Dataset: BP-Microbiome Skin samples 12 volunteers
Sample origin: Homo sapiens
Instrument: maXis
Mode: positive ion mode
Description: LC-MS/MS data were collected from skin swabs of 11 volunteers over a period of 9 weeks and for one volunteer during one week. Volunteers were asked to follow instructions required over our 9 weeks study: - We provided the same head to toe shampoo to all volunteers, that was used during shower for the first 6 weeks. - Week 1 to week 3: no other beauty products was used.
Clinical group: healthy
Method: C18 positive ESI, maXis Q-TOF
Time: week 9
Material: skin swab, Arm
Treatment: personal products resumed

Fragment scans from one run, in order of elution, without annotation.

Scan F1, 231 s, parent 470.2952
strong (>30%): 105.074 109.073 177.113 191.124 199.146 215.128 216.126 228.127 242.036 265.139 278.139 303.023 337.099 351.041 353.156 365.702 367.102 397.273 400.278 407.208 435.311 453.271 467.261 468.157 468.243 468.273 468.308 470.298

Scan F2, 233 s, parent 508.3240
strong (>30%): 80.054 89.059 102.064 117.097 124.083 127.075 133.086 134.085 141.094 146.094 153.091 155.099 163.092 168.103 174.089 184.113 207.101 221.140 229.923 232.138 269.087 270.151 270.838 277.109 371.074 437.272 486.230 508.318

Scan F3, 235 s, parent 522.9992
strong (>30%): 80.052 102.066 109.098 121.958 127.102 133.083 151.092 188.110 191.072 199.135 203.144 215.139 217.801 221.145 225.075 227.134 239.098 243.154 265.163 334.866 347.133 371.106 405.173 424.182 463.104 489.255 508.224 521.279

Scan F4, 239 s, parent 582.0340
strong (>30%): 89.061 117.090 131.070 140.066 165.089 175.090 177.115 191.072 199.126 220.110 232.123 247.129 263.159 265.133 265.165 267.111 298.679 306.198 341.064 461.266 529.249 545.493 548.324 570.378 570.685 572.782 579.351 582.037

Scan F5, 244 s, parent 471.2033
strong (>30%): 133.083 155.102 157.111 163.072 177.095 188.107 199.098 199.123 208.089 227.077 228.175 283.111 309.152 309.193 349.155 349.215 353.193 374.225 412.820 451.241 453.313
medium (5-30%): 139.077 221.135 235.071 250.088 286.119 391.132 419.043

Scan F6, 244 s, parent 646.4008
strong (>30%): 103.073 133.085 161.133 177.119 178.112 215.127 235.100 267.102 335.179 339.308 341.215 345.166 347.211 348.212 360.056 389.153 401.218 403.183 442.187 514.270 545.335 555.638 565.399 567.201 626.208 628.189 629.362 642.268

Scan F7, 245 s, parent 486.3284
strong (>30%): 95.086 103.074 111.075 123.085 124.092 125.064 133.084 147.104 155.102 185.124 257.080 259.175 271.105 311.196 351.182 486.331
medium (5-30%): 177.111 191.121 208.109 249.117 250.110 283.181 300.127 363.125 373.902 387.144 399.257 440.212

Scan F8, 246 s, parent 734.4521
strong (>30%): 181.048 189.117 213.147 214.126 215.131 216.130 239.073 285.170 303.181 313.078 367.209 391.225 398.153 429.455 490.157 514.662 734.458
medium (5-30%): 151.041 184.075 191.066 204.074 242.835 369.120 375.202 438.142 535.276 596.905 718.477

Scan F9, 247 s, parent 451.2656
strong (>30%): 77.971 99.050 126.098 133.104 163.062 188.115 205.075 227.074 233.120 235.094 235.119 239.089 243.120 245.130 265.175 280.075 284.179 287.193 335.186 337.246 387.222 396.244 407.100 433.067 433.254 433.887 435.275 451.261

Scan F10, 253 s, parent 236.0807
strong (>30%): 236.082
medium (5-30%): 87.048 100.990 118.999 145.014 146.041 155.073 156.086 163.034 166.071 167.041 181.064 182.066 203.022 217.100 218.109 219.120
weak (<5%): 137.089 137.124

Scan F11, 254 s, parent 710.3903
strong (>30%): 278.192 279.193
medium (5-30%): 118.075 160.060 163.072 179.094 191.069 204.093 218.106 223.096 233.130 233.181 240.829 277.772 324.117 375.110 415.008 451.275 475.173 508.175 523.135 525.183 639.279 653.318 662.184 691.580 706.559 707.452

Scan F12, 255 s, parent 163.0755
strong (>30%): 84.960 163.077
medium (5-30%): 105.034 107.056 117.068 124.909

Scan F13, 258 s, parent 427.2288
strong (>30%): 427.231
medium (5-30%): 75.027 95.080 125.102 148.124 183.097 189.027 193.124 237.150 247.079 248.249 251.195 255.089 262.924 267.116 274.033 285.121 343.149 343.233 351.171 369.196 371.162 392.214 395.239 408.280 411.189 425.212 425.253

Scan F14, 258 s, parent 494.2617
strong (>30%): 152.113 155.071 193.127 207.113 217.105 245.074 261.129 309.162 409.188 434.210 439.228 459.260 477.234 477.285 480.317 494.256
medium (5-30%): 156.076 158.107 177.121 183.781 226.162 271.093 331.148 353.223 385.140 434.048 457.239 492.272

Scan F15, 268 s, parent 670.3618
strong (>30%): 89.059 102.068 133.086 134.085 155.070 173.083 177.111 209.080 217.109 221.151 227.095 227.146 237.073 243.148 258.018 295.690 306.177 325.173 327.101 382.740 397.249 421.263 435.221 489.168 504.819 653.335 664.892 667.354

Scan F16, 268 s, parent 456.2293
strong (>30%): 456.228
medium (5-30%): 117.092 118.088 131.048 139.051 143.110 153.088 158.184 167.138 188.099 199.140 200.115 219.179 258.194 277.132 297.121 308.107 309.176 321.213 336.104 351.216 352.107 353.653 365.094 383.184 390.200 418.115 423.281

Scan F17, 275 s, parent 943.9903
strong (>30%): 140.066 173.060 177.055 190.097 209.085 213.094 226.945 244.072 246.083 265.071 283.101 285.115 307.186 339.117 349.114 357.142 393.131 407.084 588.214 699.232 726.035 760.042 770.153 770.374 822.958 914.308 933.978 943.997

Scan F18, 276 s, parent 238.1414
strong (>30%): 135.039 163.073 177.113 178.128 209.117 221.126 238.143
medium (5-30%): 123.080 219.129 220.148

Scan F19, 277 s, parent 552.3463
strong (>30%): 121.031 133.104 139.049 140.068 143.105 155.097 179.092 190.114 191.110 193.052 209.123 210.119 217.162 231.139 237.074 255.123 281.077 289.106 292.078 292.224 300.902 307.145 309.046 392.024 538.250 547.835 549.383 549.851

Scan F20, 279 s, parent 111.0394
strong (>30%): 74.974 87.003 88.023 97.030 99.016 100.034
medium (5-30%): 98.002

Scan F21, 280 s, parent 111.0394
strong (>30%): 79.020 97.027 99.014 102.040

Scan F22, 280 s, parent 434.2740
strong (>30%): 125.062 131.100 139.119 145.041 147.047 155.075 175.079 201.086 202.114 217.107 217.144 223.134 227.131 245.132 253.055 295.229 320.904 340.906 343.252 361.207 371.097 377.107 381.217 389.220 399.246 405.193 415.225 431.877

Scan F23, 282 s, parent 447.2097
strong (>30%): 98.028 119.088 133.067 133.106 147.120 231.121 235.177 241.146 243.148 259.153 266.047 273.106 297.128 299.146 305.249 306.205 315.111 322.873 333.169 365.136 386.026 387.226 395.204 395.237 409.245 412.234 412.969 429.240

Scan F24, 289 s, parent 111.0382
strong (>30%): 74.972 81.519 87.002 90.528 96.512 98.514 99.012 99.533 108.519

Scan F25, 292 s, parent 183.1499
strong (>30%): 97.969 101.060 119.001 123.077 153.054 156.142 157.131 157.161 159.969 161.968 177.985 183.147
medium (5-30%): 123.034 139.019

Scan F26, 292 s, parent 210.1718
strong (>30%): 100.099
medium (5-30%): 101.102 105.031 109.096 129.073 133.101 138.129 145.105 165.135 191.930 195.124

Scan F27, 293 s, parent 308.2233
strong (>30%): 101.056 119.086 123.115 137.096 163.039 187.143 240.172 252.198 263.094 273.208 277.142 289.170 291.202 293.888 308.227
medium (5-30%): 269.054

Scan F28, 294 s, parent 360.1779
strong (>30%): 114.970 123.129 137.096 151.123 163.074 165.071 183.134 212.025 245.070 305.860 315.076 315.934 323.190
medium (5-30%): 97.066 105.035 157.088 173.128 188.115 237.122 245.129 249.107 266.147 273.888 315.030 315.192 325.198 341.938 343.148

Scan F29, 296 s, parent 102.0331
strong (>30%): 79.019 88.029 97.027
medium (5-30%): 88.068 91.991

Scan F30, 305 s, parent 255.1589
strong (>30%): 95.088 105.029 117.090 121.092 163.072 174.993 175.111 197.114 227.125 237.187 239.149 244.079 255.162
medium (5-30%): 88.066 157.126 163.201 237.055

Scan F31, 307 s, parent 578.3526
strong (>30%): 102.066 107.971 124.081 133.089 155.112 177.111 193.050 209.117 212.094 212.135 237.076 279.194 287.176 291.158 355.208 367.891 368.108 371.966 412.945 415.226 419.240 443.228 469.151 502.539 557.330 561.316 561.355 575.315

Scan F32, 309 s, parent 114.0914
strong (>30%): 114.093
medium (5-30%): 102.528

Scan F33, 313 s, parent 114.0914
strong (>30%): 114.093
medium (5-30%): 113.093

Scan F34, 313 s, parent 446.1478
strong (>30%): 98.110 133.063 137.024 193.055 193.097 209.166 221.161 263.959 271.099 297.025 297.131 303.193 304.929 309.917 329.255 339.113 362.958 401.142 429.114 438.262 444.103 444.309
medium (5-30%): 207.138 253.162 342.243 407.886 411.266 430.114

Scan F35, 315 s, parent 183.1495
strong (>30%): 105.037 131.987 156.140 159.972 161.972 164.168 165.078 165.999 167.110 183.146
medium (5-30%): 85.064 110.105 156.203

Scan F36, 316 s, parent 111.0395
strong (>30%): 93.037 96.011 99.010

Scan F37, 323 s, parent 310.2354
strong (>30%): 119.049 125.100 130.048 153.049 245.961 267.092 277.294 291.195 310.239
medium (5-30%): 135.088 141.094 215.186 226.913 245.176 270.874 292.214
weak (<5%): 292.105

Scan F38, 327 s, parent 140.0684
strong (>30%): 84.961 96.078 97.066 120.981 140.068
medium (5-30%): 113.058

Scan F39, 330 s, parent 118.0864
strong (>30%): 118.088 118.142

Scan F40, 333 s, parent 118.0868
strong (>30%): 118.087
medium (5-30%): 91.892

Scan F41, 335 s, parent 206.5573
strong (>30%): 105.033 106.036 149.059 160.991 179.002 195.046 197.015 204.051
medium (5-30%): 109.098

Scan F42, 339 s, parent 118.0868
strong (>30%): 118.086
medium (5-30%): 100.022

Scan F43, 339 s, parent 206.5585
strong (>30%): 105.030 162.008 189.188 197.014
medium (5-30%): 198.009

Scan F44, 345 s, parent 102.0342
strong (>30%): 79.017 88.025 89.022 97.027 100.032

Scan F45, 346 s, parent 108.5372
strong (>30%): 90.947 97.515 98.512
medium (5-30%): 98.838 102.633

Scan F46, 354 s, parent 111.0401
strong (>30%): 88.023 102.034
medium (5-30%): 88.053 88.096
weak (<5%): 80.940

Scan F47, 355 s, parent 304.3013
strong (>30%): 91.054 113.064 125.100 127.111 156.116 171.135 212.235 213.237 230.191 234.193 239.037 262.009 280.172 286.274 287.173
medium (5-30%): 221.241

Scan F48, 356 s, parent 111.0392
strong (>30%): 79.017 87.004 88.026 89.025 91.030 97.030 99.010 100.034 102.034 106.014
medium (5-30%): 99.861 100.012 105.019

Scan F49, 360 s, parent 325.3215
strong (>30%): 325.322
medium (5-30%): 147.080 183.170 219.977 232.923 260.913 281.300 291.180 296.337 307.183 323.180
weak (<5%): 206.852 212.184 227.026 256.080 261.157 307.089 307.263

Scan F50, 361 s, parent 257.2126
strong (>30%): 100.121 183.178 213.071 219.205 239.132 241.220 257.213
medium (5-30%): 196.178 221.818 241.733

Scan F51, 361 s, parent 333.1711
strong (>30%): 149.057 153.105 179.071 182.957 201.160 203.178 253.219 255.228 314.166 314.193 315.192 331.162 331.205
medium (5-30%): 254.223 274.017 331.299
weak (<5%): 288.019
